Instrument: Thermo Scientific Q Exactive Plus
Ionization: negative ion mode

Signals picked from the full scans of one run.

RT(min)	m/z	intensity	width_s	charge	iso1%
8.94	289.1560	1.1e5	5	1	22
8.95	179.0352	7.7e4	8	-	-
8.96	146.9660	6.2e5	2	-	-
8.96	351.1064	1.1e5	6	1	16
8.96	1134.6438	8.1e4	6	1	34
8.97	1163.6875	8.2e5	3	1	58
8.97	89.0245	9.4e5	12	-	-
8.98	1087.6342	1.4e5	3	1	52
8.98	229.1083	8.8e4	3	1	12
8.99	416.1982	3.9e5	3	1	25
8.99	529.3387	1.1e5	5	1	32
9.00	333.1460	3.9e5	4	1	18
9.00	423.2757	9.2e4	3	1	24
9.01	405.1491	7.6e4	3	1	22
9.02	517.2294	3.0e5	3	1	27
9.02	347.1616	1.6e5	3	1	23
9.04	380.1466	6.3e5	3	1	19
9.04	116.9286	4.2e5	41	-	-
9.04	385.1385	1.5e5	3	1	22
9.04	266.6068	1.4e5	11	-	-
9.04	358.1334	1.1e5	3	1	18
9.04	402.1673	9.9e4	3	1	20
9.04	339.1563	7.7e4	3	1	17
9.04	487.1827	1.4e5	3	1	21
9.04	245.1397	1.1e5	4	1	11
9.04	271.1555	7.5e4	4	1	15
9.05	1177.6678	1.1e5	6	1	54
9.06	563.2349	6.9e5	3	1	29
9.06	187.8612	2.3e5	103	-	-
9.06	464.1865	2.2e5	3	1	22
9.06	447.2061	1.7e5	4	1	22
9.06	189.8583	1.5e5	93	-	-
9.06	223.0287	8.7e4	3	-	-
9.08	1131.6614	1.4e5	3	1	51
9.09	357.1017	5.5e5	3	1	18
9.10	255.1143	1.5e5	4	1	15
9.12	577.2142	8.7e4	7	1	35
9.13	146.9661	6.2e5	10	-	-
9.14	212.1295	1.6e5	7	1	11
9.15	487.2375	3.7e5	4	1	26
9.15	360.1853	9.0e4	4	1	20
9.15	637.2882	1.5e5	6	1	38
9.15	631.2777	1.0e5	3	1	41
9.17	267.1241	5.2e5	3	1	14
9.17	429.1954	4.9e5	3	1	24
9.18	416.1982	3.9e5	3	1	29
9.18	696.3076	7.8e4	5	1	40
9.19	398.1644	6.6e5	4	1	19
9.19	347.1614	1.7e5	3	1	20
9.19	139.1129	1.2e5	3	1	10
9.19	253.0510	1.1e5	4	1	14
9.19	1175.6880	9.1e4	3	1	59
9.19	466.2926	8.9e4	7	1	31
9.20	561.2554	2.5e5	4	1	32
9.20	464.1862	2.4e5	4	1	25
9.20	513.3437	9.0e4	4	1	31
9.20	393.2286	7.7e4	4	1	22
9.21	159.1028	1.5e5	4	1	8
9.21	315.1606	1.3e5	3	1	16
9.23	503.2801	7.9e5	3	1	27
9.23	607.2612	7.8e5	4	1	29
9.23	281.1034	4.8e5	3	1	15
9.23	238.1088	1.6e5	4	1	12
9.23	531.2089	1.2e5	3	1	27
9.23	624.2512	1.1e5	3	1	25
9.23	800.3976	7.9e4	3	1	46
9.24	462.2866	7.8e4	3	1	27
9.25	350.0129	2.7e5	6	1	14
9.25	464.0993	2.6e5	4	1	24
9.26	427.1798	3.1e5	3	1	22
9.26	445.1903	2.7e5	3	1	21
9.26	101.9809	1.0e5	45	-	-
9.26	414.1884	9.1e4	3	1	18
9.28	146.9661	6.4e5	8	-	-
9.28	429.1955	3.5e5	3	1	21
9.28	431.2112	3.1e5	3	1	23
9.28	499.3284	8.0e4	4	1	30
9.29	116.9286	4.0e5	10	-	-
9.29	345.2285	8.8e4	4	1	22
9.30	301.1448	9.1e5	3	1	19
9.30	364.1406	1.5e5	4	1	18
9.30	347.1505	1.2e5	4	1	21
9.30	500.2693	4.9e5	3	1	27
9.30	619.3140	3.8e5	4	1	38
9.30	317.1972	8.0e4	4	1	20
9.31	497.3125	1.1e5	4	1	27
9.32	542.2435	3.9e5	3	1	30
9.34	269.1762	2.9e5	3	1	15
9.34	487.2375	2.4e5	7	1	26
9.34	129.9758	8.8e4	138	-	-
9.35	529.3388	1.0e5	4	1	31
9.35	89.0245	8.8e5	4	-	-
9.35	605.2817	2.2e5	3	1	31
9.35	526.2485	1.3e5	5	1	33
9.35	513.3442	1.1e5	6	1	29
9.35	160.8421	7.7e4	50	-	-
9.36	512.3460	1.2e5	3	-	-
9.38	255.0666	3.1e5	4	1	17
9.38	514.2848	2.8e5	4	1	31
9.39	651.2873	7.9e5	3	-	-
9.39	637.2885	1.2e5	7	1	38
9.39	510.1444	1.0e5	3	1	24
9.39	501.2825	8.9e4	3	1	31
9.40	619.3139	4.2e5	4	1	39
9.40	544.2591	3.9e5	4	1	27
9.40	575.2349	1.0e5	4	1	30
9.40	668.2774	9.5e4	3	1	37
9.40	269.1398	7.6e4	4	-	-
9.41	146.9661	5.3e5	4	-	-
9.41	587.2882	1.5e5	3	1	37
9.41	357.1559	1.1e5	3	1	21
9.42	655.2986	1.3e5	21	1	37
9.42	385.0932	1.1e5	3	1	21
9.43	297.0803	8.9e4	3	-	-
9.45	445.1903	4.0e5	3	1	22
9.45	674.2810	1.3e5	9	1	37
9.45	531.3003	9.2e4	3	1	34
9.45	333.1460	8.7e4	7	-	-
9.45	234.1136	1.0e5	4	-	-
9.46	665.2672	8.6e4	7	1	31
9.46	468.2138	7.8e4	4	-	-
9.46	193.0870	7.6e4	4	-	-
9.47	611.2849	5.6e5	7	1	38
9.47	116.9284	3.8e5	4	-	-
9.47	528.2640	2.0e5	3	1	26
9.47	89.0244	9.6e5	8	-	-
9.47	689.2274	2.9e5	5	-	-
9.49	674.3191	3.5e5	5	1	38
9.49	625.2799	3.4e5	5	1	38
9.49	131.0714	2.9e5	4	-	-
9.49	147.3274	1.6e5	4	-	-
9.49	527.3234	1.5e5	6	1	32
9.49	734.2251	1.3e5	7	1	49
9.49	131.0687	9.2e4	3	3	19
9.49	588.8382	7.6e4	5	-	-
9.49	657.2898	2.6e5	7	1	46
9.49	131.1830	1.5e5	3	-	-
9.49	764.3742	1.0e5	7	1	53
9.49	381.2285	8.2e4	3	-	-
9.50	201.1133	5.3e5	4	1	10
9.50	427.1796	2.0e5	4	1	22
9.50	649.3079	1.9e5	3	1	42
9.50	690.2317	1.3e5	5	-	-
9.51	530.2794	3.1e5	3	1	35
9.51	315.1275	8.1e4	34	-	-
9.53	512.2688	9.2e5	3	1	30
9.53	542.2438	8.9e4	3	-	-
9.53	399.1482	7.8e4	3	-	-
9.54	695.3132	8.1e5	4	1	34
9.54	272.0931	1.7e5	4	1	15
9.54	587.2880	1.7e5	3	1	41
9.54	712.3038	1.1e5	3	1	38
9.55	146.9660	5.3e5	4	-	-
9.55	116.9285	3.8e5	4	-	-
9.55	480.2970	1.8e5	3	1	40
9.55	619.2608	1.0e5	6	1	35
9.57	112.9856	1.0e6	6	-	-
9.57	526.2485	3.7e5	4	1	33
9.57	262.6207	7.6e4	3	2	32
9.57	325.1297	8.0e4	4	1	18
9.60	530.2797	2.5e5	3	1	27
9.61	146.9661	6.0e5	4	-	-
9.61	116.9286	4.0e5	5	-	-
9.62	333.1461	7.6e4	4	1	20
9.63	529.3389	1.6e5	3	1	34
9.64	499.3281	5.5e5	3	1	30
9.64	453.2861	2.8e5	3	1	26
9.64	693.3342	1.8e5	3	1	40
9.64	511.3281	1.1e5	4	1	27
9.65	487.2375	3.2e5	3	1	25
9.65	413.2548	2.7e5	3	1	24
9.66	146.9661	6.4e5	3	-	-
9.66	146.9387	2.2e5	95	-	-
9.67	739.3397	7.6e5	3	1	36
9.67	190.9287	3.7e5	95	-	-
9.67	497.3124	1.7e5	5	1	30
9.67	413.2008	9.7e4	4	1	26
9.67	756.3521	9.5e4	3	1	36
9.68	229.1447	1.6e5	4	1	13
9.69	536.3233	2.2e5	4	1	32
9.69	127.0765	2.0e5	6	1	6
9.69	552.3409	1.0e5	3	1	38
9.69	515.2690	7.9e4	4	1	31
9.70	116.9286	4.0e5	5	-	-
9.70	288.6199	1.2e5	9	2	29
9.70	301.2023	1.1e5	5	1	19
9.70	663.2874	8.8e4	4	1	37
9.70	587.2882	8.0e4	3	1	42
9.71	569.3335	1.0e5	4	1	34
9.71	456.1701	9.6e4	4	1	22
9.71	369.1743	8.4e4	4	1	20
9.72	422.1858	1.6e5	4	1	20
9.73	418.2814	7.6e4	7	1	25
9.74	527.3231	1.6e5	4	1	31
9.74	522.1808	1.3e5	3	1	26
9.75	371.1714	8.3e4	6	1	15
9.75	653.3394	2.4e5	18	1	35
9.77	146.9661	6.2e5	6	-	-
9.77	737.3604	1.5e5	3	1	35
9.77	483.3329	5.8e5	3	1	28
